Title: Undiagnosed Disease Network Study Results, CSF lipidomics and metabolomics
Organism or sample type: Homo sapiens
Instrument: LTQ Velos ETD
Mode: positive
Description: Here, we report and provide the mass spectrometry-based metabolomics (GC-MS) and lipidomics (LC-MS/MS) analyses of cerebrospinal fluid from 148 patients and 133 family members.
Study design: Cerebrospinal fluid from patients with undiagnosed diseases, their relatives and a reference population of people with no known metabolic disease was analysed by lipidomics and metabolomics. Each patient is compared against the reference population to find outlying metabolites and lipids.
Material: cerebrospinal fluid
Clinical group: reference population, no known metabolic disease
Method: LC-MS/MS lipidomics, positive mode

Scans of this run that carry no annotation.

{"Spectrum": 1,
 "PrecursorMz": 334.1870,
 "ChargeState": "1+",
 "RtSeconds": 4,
 "data": [[317.242, 100], [316.245, 37], [171.127, 29], [113.026, 27], [115.141, 24], [97.071, 24], [109.147, 21], [167.149, 20], [169.098, 19], [99.034, 19], [149.153, 17], [299.145, 16], [157.118, 12], [111.124, 12], [155.161, 11], [123.087, 8], [141.092, 8], [257.223, 7], [125.146, 7], [204.196, 7], [131.051, 6], [241.200, 6], [153.117, 5], [283.245, 5], [164.980, 5], [271.148, 5], [127.111, 5], [267.246, 5], [277.218, 5], [229.125, 4]]}

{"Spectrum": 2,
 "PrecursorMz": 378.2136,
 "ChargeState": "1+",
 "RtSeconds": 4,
 "data": [[99.044, 100], [113.060, 72], [115.075, 45], [374.411, 45], [135.823, 44], [97.065, 43], [225.038, 41], [307.837, 39], [182.206, 38], [360.211, 36], [90.985, 35], [276.767, 34]]}

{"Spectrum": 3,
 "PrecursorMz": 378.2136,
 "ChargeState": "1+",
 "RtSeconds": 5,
 "data": [[361.176, 100], [360.183, 83], [99.089, 45], [114.965, 38], [97.076, 34], [318.187, 33], [141.079, 31], [123.147, 27], [343.233, 23], [222.175, 23], [111.121, 20], [157.105, 19], [155.132, 18], [183.126, 17], [113.143, 16], [330.244, 15], [295.230, 14], [137.028, 14], [143.176, 13], [327.185, 13], [333.228, 13], [159.144, 12], [273.016, 12], [138.099, 12], [207.037, 12], [320.212, 11], [248.284, 10], [342.413, 10], [259.164, 10], [354.845, 9], [171.063, 9], [315.278, 9], [135.053, 9], [272.011, 9], [177.225, 9], [293.048, 9]]}

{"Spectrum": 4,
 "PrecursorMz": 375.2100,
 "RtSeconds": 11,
 "data": [[357.131, 100], [358.297, 62], [331.144, 39], [315.158, 38], [319.208, 29], [317.175, 22], [329.312, 20], [291.225, 18], [339.321, 15], [287.080, 15], [340.237, 14], [213.113, 13], [316.135, 13], [271.198, 12], [359.086, 10], [197.125, 10], [313.172, 9], [343.328, 9], [123.114, 9], [301.165, 9], [297.209, 8], [289.990, 8], [255.190, 7], [275.015, 7], [205.154, 7], [229.267, 7], [347.202, 7], [142.964, 6], [314.089, 6], [200.183, 6], [169.143, 6], [333.280, 6], [348.301, 6], [241.269, 5], [360.995, 5], [311.232, 5]]}

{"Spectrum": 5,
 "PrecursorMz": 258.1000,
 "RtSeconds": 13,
 "data": [[241.230, 100], [240.156, 19], [223.159, 11], [198.221, 8], [213.239, 5]]}

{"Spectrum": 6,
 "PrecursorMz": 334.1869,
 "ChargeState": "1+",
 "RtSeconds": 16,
 "data": [[317.115, 100], [171.128, 37], [97.085, 37], [115.114, 28], [299.123, 28], [101.088, 25], [316.140, 25], [149.032, 24], [169.111, 22], [113.146, 21], [167.031, 17], [157.114, 15], [109.136, 14], [257.133, 14], [131.131, 13], [111.108, 12], [123.162, 11], [204.169, 8], [275.201, 8], [141.144, 7], [182.923, 7], [139.071, 7], [155.157, 6], [267.105, 6], [95.121, 5], [173.086, 5], [143.090, 5], [225.223, 5], [186.975, 4], [247.211, 4], [289.137, 4]]}

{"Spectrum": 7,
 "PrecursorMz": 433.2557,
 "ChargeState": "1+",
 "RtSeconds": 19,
 "data": [[415.226, 100], [416.235, 59], [373.252, 44], [320.993, 41], [375.176, 23], [323.051, 22], [345.251, 20], [141.186, 17], [348.002, 17], [398.299, 16], [313.217, 15], [275.101, 15], [319.008, 14], [389.207, 13], [359.361, 12], [205.121, 10], [210.993, 10], [397.426, 10], [99.135, 9], [127.158, 9], [370.975, 9], [289.243, 9], [391.188, 8], [167.142, 8], [286.977, 8], [387.411, 7], [335.206, 7], [257.106, 7], [237.222, 7], [403.127, 7], [370.269, 7], [329.080, 7], [305.108, 6], [390.016, 6], [271.166, 6], [343.196, 6]]}

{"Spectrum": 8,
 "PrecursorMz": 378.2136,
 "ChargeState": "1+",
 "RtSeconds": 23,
 "data": [[360.294, 100], [361.174, 78], [343.214, 38], [115.068, 28], [123.116, 19], [318.001, 19], [97.109, 17], [141.148, 16], [293.134, 16], [320.176, 15], [99.139, 14], [315.130, 13], [334.234, 13], [157.162, 12], [171.213, 10], [355.122, 10], [296.977, 10], [342.210, 9], [155.170, 9], [230.736, 9], [235.195, 8], [337.216, 8], [261.082, 8], [111.143, 8], [248.185, 8], [177.158, 8], [124.104, 7], [301.136, 7], [319.098, 7], [263.061, 7], [95.082, 7], [298.182, 6], [346.305, 6], [304.138, 6], [213.151, 5], [285.322, 5]]}

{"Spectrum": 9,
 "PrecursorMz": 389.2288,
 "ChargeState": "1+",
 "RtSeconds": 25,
 "data": [[372.177, 100], [371.146, 66], [329.174, 38], [353.205, 12], [331.327, 12], [345.218, 12], [269.164, 11], [301.103, 10], [271.198, 9], [344.237, 9], [306.982, 8], [267.134, 8], [289.092, 8], [139.055, 7], [277.208, 7], [315.148, 7], [255.211, 7], [333.215, 6], [343.195, 6], [327.142, 5], [354.144, 5], [215.102, 5], [257.207, 5], [165.084, 5], [347.242, 5], [231.181, 4], [185.061, 4], [183.136, 4]]}

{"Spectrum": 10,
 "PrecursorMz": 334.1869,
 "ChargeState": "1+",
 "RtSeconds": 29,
 "data": [[317.123, 100], [97.091, 34], [171.198, 32], [101.012, 30], [149.044, 27], [169.051, 25], [316.290, 25], [299.146, 24], [115.040, 21], [167.064, 21], [109.134, 20], [113.055, 18], [123.072, 15], [157.034, 15], [111.062, 14], [131.062, 12], [141.042, 9], [257.164, 9], [204.107, 8], [271.134, 8], [153.147, 7], [125.117, 7], [139.135, 7], [267.175, 6], [292.982, 5], [187.207, 5], [189.086, 5], [191.072, 5], [274.199, 5], [259.305, 5], [126.931, 5], [155.200, 5], [81.089, 4]]}

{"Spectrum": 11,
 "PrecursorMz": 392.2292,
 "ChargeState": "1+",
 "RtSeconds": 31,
 "data": [[375.119, 100], [374.203, 37], [357.159, 25], [279.208, 25], [356.211, 15], [332.255, 14], [280.134, 14], [149.966, 14], [149.072, 13], [113.087, 13], [97.100, 12], [305.125, 11], [333.109, 11], [335.227, 10], [123.033, 10], [348.116, 10], [307.227, 9], [99.086, 8], [261.156, 8], [346.248, 7], [157.013, 7], [167.191, 7], [111.035, 6], [141.097, 6], [350.137, 6], [341.358, 6], [349.188, 6], [225.086, 6], [169.115, 6], [135.010, 5], [155.045, 5], [331.163, 5], [181.214, 5], [145.168, 4], [291.200, 4], [269.238, 4]]}

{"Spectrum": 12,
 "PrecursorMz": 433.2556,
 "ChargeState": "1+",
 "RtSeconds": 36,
 "data": [[415.117, 100], [416.166, 93], [398.149, 29], [320.966, 29], [322.877, 23], [345.142, 23], [289.168, 18], [275.127, 18], [389.147, 16], [375.176, 16], [373.133, 16], [387.200, 14], [335.078, 14], [293.201, 13], [319.035, 11], [391.206, 11], [370.847, 10], [374.234, 10], [123.121, 9], [397.220, 9], [359.089, 9], [149.152, 8], [307.168, 7], [348.950, 7], [361.248, 7], [269.167, 7], [322.028, 7], [271.173, 7], [343.940, 7], [141.104, 7], [317.099, 7], [277.029, 7], [356.260, 6], [303.041, 6], [301.377, 6], [133.096, 5]]}

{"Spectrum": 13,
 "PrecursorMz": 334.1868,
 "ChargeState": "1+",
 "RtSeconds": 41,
 "data": [[317.112, 100], [101.019, 38], [171.054, 37], [169.160, 37], [97.050, 33], [113.083, 29], [316.143, 29], [115.064, 25], [149.084, 24], [299.118, 19], [99.021, 18], [109.018, 17], [111.102, 17], [167.096, 14], [155.035, 14], [123.062, 14], [157.056, 14], [271.155, 11], [141.036, 10], [131.003, 10], [247.042, 9], [139.046, 9], [203.983, 8], [185.145, 6], [257.090, 6], [289.143, 6], [143.099, 6], [125.146, 6], [291.124, 6], [229.072, 6], [250.081, 5], [183.200, 5], [127.045, 4]]}

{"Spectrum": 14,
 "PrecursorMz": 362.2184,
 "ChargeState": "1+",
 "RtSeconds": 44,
 "data": [[345.112, 100], [344.178, 20], [327.151, 15], [113.064, 12], [99.132, 12], [302.108, 11], [97.108, 10], [299.157, 9], [157.117, 8], [101.051, 8], [285.134, 8], [123.067, 8], [111.095, 8], [181.051, 7], [317.124, 7], [232.197, 7], [221.025, 6], [318.078, 5], [302.931, 5], [345.899, 5], [295.242, 5], [214.992, 4]]}

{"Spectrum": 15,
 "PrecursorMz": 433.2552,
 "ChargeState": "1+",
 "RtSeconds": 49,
 "data": [[415.164, 100], [416.228, 67], [321.062, 25], [375.155, 18], [289.074, 18], [389.175, 18], [373.149, 15], [322.910, 14], [345.241, 13], [397.162, 12], [371.147, 12], [391.194, 11], [141.130, 10], [319.053, 10], [275.093, 9], [329.064, 9], [99.129, 8], [354.758, 8], [398.170, 8], [149.036, 8], [350.996, 7], [335.017, 7], [313.102, 7], [285.201, 7], [387.280, 7], [213.096, 7], [279.235, 6], [253.146, 6], [359.216, 6], [303.102, 6], [301.055, 6], [211.043, 6], [123.099, 6], [255.123, 6], [296.270, 6], [269.028, 6]]}

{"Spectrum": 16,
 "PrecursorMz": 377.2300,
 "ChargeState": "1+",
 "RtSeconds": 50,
 "data": [[359.149, 100], [316.955, 45], [360.293, 29], [319.269, 18], [333.022, 17], [331.258, 16], [342.232, 16], [341.135, 15], [289.250, 13], [315.264, 10], [122.998, 9], [235.199, 9], [271.085, 8], [177.107, 8], [223.221, 7], [299.319, 7], [275.035, 7], [233.203, 7], [345.174, 7], [295.015, 6], [269.171, 6], [265.065, 6], [261.046, 6], [286.813, 6], [349.318, 6], [231.293, 6], [356.429, 6], [157.080, 6], [178.976, 5], [293.038, 5], [227.140, 5], [301.190, 5], [334.942, 5], [207.141, 5], [111.017, 5], [168.971, 5]]}

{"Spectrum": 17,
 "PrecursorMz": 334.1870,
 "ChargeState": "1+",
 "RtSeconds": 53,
 "data": [[317.117, 100], [171.141, 36], [101.066, 36], [316.099, 34], [334.182, 31], [97.085, 29], [169.030, 27], [113.132, 25], [149.047, 23], [299.091, 21], [109.115, 19], [115.112, 19], [167.054, 16], [111.061, 16], [123.040, 15], [157.207, 15], [141.099, 13], [257.149, 13], [204.086, 11], [131.159, 11], [155.048, 11], [125.083, 11], [271.181, 9], [183.236, 7], [267.109, 6], [138.986, 6], [137.097, 6], [274.050, 6], [127.143, 6], [181.155, 5], [192.984, 5], [229.151, 5], [187.196, 5], [243.120, 5], [153.131, 5], [290.978, 4]]}

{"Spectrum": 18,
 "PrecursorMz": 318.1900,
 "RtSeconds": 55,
 "data": [[301.125, 100], [157.126, 29], [99.023, 15], [97.119, 12], [300.180, 9], [169.178, 8], [283.174, 6], [115.098, 6], [113.102, 5], [243.043, 5], [101.033, 5], [109.143, 5], [183.166, 4]]}

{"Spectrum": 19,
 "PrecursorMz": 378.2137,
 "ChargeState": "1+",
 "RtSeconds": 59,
 "data": [[361.102, 100], [360.267, 85], [99.002, 32], [115.133, 25], [248.312, 24], [123.133, 21], [342.374, 19], [343.387, 19], [318.038, 18], [111.091, 16], [320.370, 15], [327.314, 15], [337.129, 15], [301.001, 14], [246.131, 13], [157.095, 12], [291.141, 11], [97.126, 10], [369.792, 10], [141.163, 10], [101.092, 10], [296.984, 9], [307.107, 9], [153.098, 9], [319.036, 9], [159.208, 8], [177.203, 8], [219.135, 8], [151.950, 8], [221.098, 8], [279.978, 8], [191.143, 7], [139.177, 7], [334.242, 6], [171.122, 6], [351.135, 6]]}

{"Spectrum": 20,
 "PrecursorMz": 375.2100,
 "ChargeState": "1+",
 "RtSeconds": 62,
 "data": [[357.183, 100], [358.274, 52], [314.939, 31], [319.188, 27], [331.139, 26], [340.236, 13], [287.147, 12], [255.169, 11], [317.199, 10], [227.054, 9], [269.012, 9], [271.148, 9], [123.090, 9], [291.202, 9], [359.071, 9], [339.323, 9], [295.119, 8], [298.147, 8], [302.095, 8], [263.044, 8], [259.142, 8], [109.137, 8], [315.966, 7], [261.199, 7], [253.195, 7], [312.217, 7], [313.106, 6], [266.294, 6], [171.109, 6], [333.153, 6], [235.111, 6], [354.783, 6], [270.288, 6], [347.240, 5], [343.312, 5], [265.109, 5]]}

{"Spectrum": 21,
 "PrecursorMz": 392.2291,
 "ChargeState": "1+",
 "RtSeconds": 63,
 "data": [[375.100, 100], [374.201, 69], [357.248, 30], [348.212, 27], [113.024, 27], [149.087, 20], [280.042, 19], [150.058, 19], [307.073, 15], [279.116, 15], [334.145, 14], [333.211, 14], [351.081, 14], [157.064, 13], [115.057, 12], [329.199, 12], [332.133, 11], [171.199, 9], [347.325, 8], [123.109, 8], [262.103, 8], [369.166, 8], [169.191, 7], [293.090, 7], [349.135, 7], [343.296, 6], [99.078, 6], [97.130, 6], [257.147, 6], [331.102, 6], [192.936, 6], [315.134, 5], [356.293, 5], [273.130, 4], [310.750, 4], [95.103, 4]]}

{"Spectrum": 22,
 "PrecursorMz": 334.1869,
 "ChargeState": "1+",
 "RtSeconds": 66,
 "data": [[317.096, 100], [101.062, 45], [97.042, 35], [169.064, 31], [149.114, 29], [171.126, 28], [115.068, 23], [316.222, 22], [298.996, 21], [167.121, 18], [113.047, 17], [131.009, 16], [257.085, 16], [108.997, 13], [141.109, 13], [123.132, 12], [157.119, 12], [111.006, 11], [274.291, 10], [271.027, 10], [204.251, 9], [155.116, 9], [201.118, 7], [143.112, 7], [139.116, 6], [289.180, 6], [225.012, 6], [81.113, 6], [187.107, 5], [267.098, 5], [165.154, 5], [125.071, 5], [181.190, 5], [277.134, 4], [276.246, 4], [241.212, 4]]}

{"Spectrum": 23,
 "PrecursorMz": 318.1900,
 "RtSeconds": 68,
 "data": [[301.117, 100], [157.044, 28], [99.036, 13], [283.202, 12], [97.028, 11], [300.234, 10], [169.157, 9], [109.064, 6], [115.117, 6], [101.084, 5], [95.107, 5], [137.146, 5], [243.179, 5], [113.060, 4], [143.051, 4]]}

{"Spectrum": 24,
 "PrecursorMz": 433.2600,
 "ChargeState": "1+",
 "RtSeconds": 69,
 "data": [[415.181, 100], [416.186, 67], [373.074, 29], [322.967, 24], [345.092, 24], [388.997, 18], [320.797, 13], [211.000, 11], [397.075, 8], [317.041, 8], [375.199, 8], [288.990, 8], [398.175, 7], [275.143, 7], [293.178, 7], [389.715, 7], [197.031, 6], [329.254, 6], [227.027, 6], [122.989, 5], [417.122, 5], [271.138, 5], [313.161, 5], [359.201, 5], [351.179, 5], [327.289, 5], [319.045, 5], [209.071, 4], [390.755, 4], [387.392, 4], [331.162, 4], [333.138, 4], [337.181, 4], [295.322, 4], [284.047, 4], [100.103, 4]]}

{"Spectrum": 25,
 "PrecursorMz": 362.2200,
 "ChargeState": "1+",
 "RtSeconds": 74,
 "data": [[345.164, 100], [344.221, 21], [327.189, 11], [99.108, 10], [232.177, 10], [113.107, 9], [97.048, 8], [157.100, 8], [303.364, 6], [123.167, 6], [285.173, 5], [302.085, 5], [115.127, 4], [169.107, 4], [275.256, 4], [181.096, 4]]}

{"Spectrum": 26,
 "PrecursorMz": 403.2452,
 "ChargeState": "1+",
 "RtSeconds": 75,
 "data": [[385.138, 100], [386.189, 92], [343.116, 51], [271.076, 47], [255.137, 36], [345.097, 36], [329.198, 34], [283.135, 29], [346.026, 26], [197.123, 25], [368.155, 21], [361.311, 20], [305.201, 18], [341.145, 17], [344.154, 16], [367.300, 15], [297.124, 15], [384.103, 15], [357.283, 13], [340.063, 11], [206.938, 11], [269.249, 11], [199.086, 11], [183.079, 10], [358.697, 10], [259.140, 10], [327.217, 10], [347.188, 9], [315.131, 9], [137.076, 9], [154.137, 9], [237.164, 9], [359.369, 9], [241.097, 8], [352.893, 8], [213.019, 8]]}

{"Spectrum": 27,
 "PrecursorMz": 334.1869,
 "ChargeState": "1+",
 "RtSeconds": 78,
 "data": [[317.182, 100], [101.135, 34], [171.106, 33], [115.122, 32], [169.193, 31], [113.075, 30], [316.211, 27], [99.049, 22], [299.232, 22], [167.133, 21], [149.052, 18], [111.108, 17], [155.121, 15], [157.149, 15], [257.192, 14], [131.115, 14], [139.095, 13], [123.100, 11], [267.211, 10], [243.201, 10], [271.177, 9], [141.107, 9], [274.243, 8], [229.202, 8], [289.336, 7], [125.136, 7], [275.118, 6], [225.233, 5], [315.191, 5], [187.166, 5], [143.120, 5], [249.074, 5], [173.176, 4], [183.206, 4]]}

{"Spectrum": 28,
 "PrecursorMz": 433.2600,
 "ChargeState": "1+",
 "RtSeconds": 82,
 "data": [[415.258, 100], [416.299, 60], [320.880, 43], [397.145, 25], [345.134, 22], [322.913, 21], [375.012, 16], [275.042, 15], [389.106, 14], [373.098, 13], [359.294, 12], [228.748, 10], [387.448, 10], [343.242, 7], [211.039, 7], [255.119, 7], [398.267, 7], [285.153, 6], [293.086, 6], [329.043, 6], [257.234, 6], [353.111, 6], [335.371, 6], [348.982, 6], [371.057, 5], [424.959, 5], [169.131, 5], [339.124, 5], [123.015, 5], [197.094, 5], [208.956, 5], [302.883, 5], [289.094, 5], [347.866, 5], [391.222, 5], [147.013, 4]]}

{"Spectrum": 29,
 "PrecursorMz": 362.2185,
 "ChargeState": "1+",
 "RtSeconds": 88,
 "data": [[345.190, 100], [344.251, 13], [327.199, 12], [157.026, 11], [303.048, 11], [99.064, 9], [113.135, 8], [111.089, 7], [122.978, 6], [302.140, 5], [115.144, 5], [101.130, 5], [285.190, 5], [304.197, 5], [181.103, 4], [311.031, 4], [95.073, 4], [295.319, 4]]}

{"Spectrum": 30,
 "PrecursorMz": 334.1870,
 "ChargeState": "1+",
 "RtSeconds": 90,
 "data": [[317.101, 100], [316.346, 49], [97.033, 38], [334.191, 37], [101.049, 34], [115.019, 34], [171.117, 29], [113.069, 28], [169.069, 24], [167.111, 23], [99.038, 21], [109.001, 19], [157.091, 18], [111.097, 18], [299.094, 17], [149.112, 16], [257.111, 15], [141.061, 14], [123.136, 13], [130.955, 10], [204.210, 9], [125.090, 9], [274.074, 7], [266.967, 7], [139.021, 7], [183.184, 6], [127.032, 6], [271.130, 6], [243.135, 5], [95.001, 5], [121.124, 5], [283.182, 5], [155.149, 5], [173.176, 5], [288.213, 4], [247.283, 4]]}

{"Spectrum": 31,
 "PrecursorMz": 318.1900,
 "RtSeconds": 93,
 "data": [[301.118, 100], [157.066, 35], [99.021, 23], [97.056, 14], [243.140, 13], [169.157, 12], [283.123, 9], [109.135, 8], [299.864, 8], [115.075, 7], [141.058, 6], [113.144, 6], [127.133, 6], [95.091, 5], [101.097, 5], [165.089, 5], [258.063, 4], [123.129, 4]]}

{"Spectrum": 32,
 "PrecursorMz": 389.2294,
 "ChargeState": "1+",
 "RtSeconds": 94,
 "data": [[371.201, 100], [372.197, 89], [329.018, 27], [354.219, 18], [331.138, 17], [301.042, 17], [345.171, 16], [291.102, 11], [343.348, 11], [344.424, 10], [353.259, 10], [269.089, 10], [253.147, 7], [197.103, 7], [303.748, 7], [289.177, 6], [312.272, 6], [285.226, 6], [241.214, 6], [347.398, 6], [333.142, 5], [326.718, 5], [161.094, 5], [243.129, 5], [229.032, 4], [232.265, 4]]}

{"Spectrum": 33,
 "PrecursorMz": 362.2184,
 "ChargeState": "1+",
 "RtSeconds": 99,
 "data": [[345.125, 100], [344.140, 15], [99.056, 15], [327.088, 14], [157.073, 10], [302.121, 9], [97.067, 8], [317.216, 8], [123.078, 8], [111.072, 7], [303.193, 7], [112.972, 6], [285.093, 5], [115.121, 5], [232.152, 5], [270.986, 5], [101.079, 5], [318.195, 4], [277.089, 4], [326.356, 4]]}

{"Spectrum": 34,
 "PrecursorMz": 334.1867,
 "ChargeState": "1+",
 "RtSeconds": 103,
 "data": [[317.082, 100], [101.037, 65], [334.191, 58], [171.137, 58], [97.082, 53], [316.159, 51], [113.049, 49], [109.108, 38], [115.114, 29], [169.051, 28], [167.032, 27], [99.090, 24], [299.207, 23], [141.121, 21], [149.012, 20], [257.088, 19], [155.158, 19], [275.008, 18], [157.074, 18], [123.100, 16], [111.030, 16], [139.140, 15], [131.039, 13], [204.167, 11], [274.221, 10], [125.044, 10], [187.150, 8], [127.081, 8], [239.225, 8], [95.129, 8], [153.165, 8], [277.023, 7], [315.260, 7], [243.158, 7], [173.085, 7], [147.002, 7]]}

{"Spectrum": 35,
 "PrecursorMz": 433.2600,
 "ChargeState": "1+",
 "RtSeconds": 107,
 "data": [[415.111, 100], [416.166, 86], [320.937, 42], [373.132, 42], [275.125, 34], [375.182, 33], [322.893, 28], [397.221, 24], [313.222, 18], [345.121, 17], [398.224, 16], [387.313, 16], [371.166, 16], [289.189, 13], [331.100, 13], [211.093, 12], [127.098, 11], [329.119, 11], [279.206, 10], [335.041, 10], [359.212, 10], [303.156, 10], [141.152, 9], [389.003, 9], [333.114, 9], [370.172, 9], [149.008, 8], [388.037, 8], [340.108, 8], [235.268, 8], [219.109, 7], [344.132, 7], [301.025, 7], [349.205, 7], [342.237, 7], [99.065, 7]]}

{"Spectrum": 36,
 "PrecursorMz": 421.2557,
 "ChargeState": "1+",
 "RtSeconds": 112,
 "data": [[403.191, 100], [361.096, 24], [363.079, 19], [404.117, 18], [333.292, 16], [375.169, 13], [385.339, 13], [379.187, 10], [359.113, 9], [321.221, 9], [277.102, 9], [361.919, 8], [377.166, 7], [267.226, 7], [233.010, 6], [291.230, 6], [380.882, 6], [235.225, 5], [365.145, 5], [393.260, 5], [307.121, 5], [319.166, 5], [239.184, 5], [251.155, 5], [337.026, 5], [343.117, 4], [303.125, 4], [335.328, 4]]}

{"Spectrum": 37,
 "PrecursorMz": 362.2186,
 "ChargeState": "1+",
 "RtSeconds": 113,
 "data": [[345.174, 100], [344.202, 25], [327.139, 20], [98.963, 14], [113.085, 12], [123.069, 11], [101.082, 10], [301.870, 10], [157.078, 9], [303.040, 9], [141.110, 6], [295.357, 6], [232.200, 5], [304.131, 5], [111.072, 5], [299.112, 5], [275.151, 5], [305.109, 4]]}

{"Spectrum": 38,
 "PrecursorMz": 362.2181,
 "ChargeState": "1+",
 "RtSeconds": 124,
 "data": [[345.173, 100], [344.392, 31], [327.076, 26], [99.046, 17], [157.074, 11], [113.042, 11], [285.164, 10], [97.136, 9], [303.116, 9], [302.244, 9], [339.675, 7], [299.176, 7], [123.035, 6], [341.076, 6], [319.177, 5], [301.299, 5], [169.165, 4], [201.121, 4], [179.166, 4], [319.829, 4], [295.273, 4], [318.079, 4], [316.259, 4]]}

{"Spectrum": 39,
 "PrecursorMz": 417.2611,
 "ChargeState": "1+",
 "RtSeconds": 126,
 "data": [[400.226, 100], [399.234, 89], [297.103, 24], [359.115, 22], [357.079, 21], [400.909, 19], [361.174, 16], [373.116, 15], [329.194, 14], [319.050, 13], [354.197, 12], [381.110, 12], [313.211, 12], [382.325, 11], [409.243, 10], [355.115, 9], [221.189, 8], [371.216, 7], [197.131, 7], [211.212, 6], [269.137, 6], [357.920, 6], [111.096, 6], [198.769, 5], [328.309, 5], [408.066, 5], [389.201, 5], [195.196, 5], [385.281, 5], [225.196, 5], [255.298, 5], [369.001, 5], [281.078, 5], [213.100, 4], [241.184, 4], [339.210, 4]]}

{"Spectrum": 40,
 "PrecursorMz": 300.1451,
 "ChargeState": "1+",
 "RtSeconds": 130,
 "data": [[283.140, 100], [237.042, 45], [268.977, 36], [282.151, 35], [219.124, 16], [223.086, 12], [254.256, 9], [256.291, 7]]}
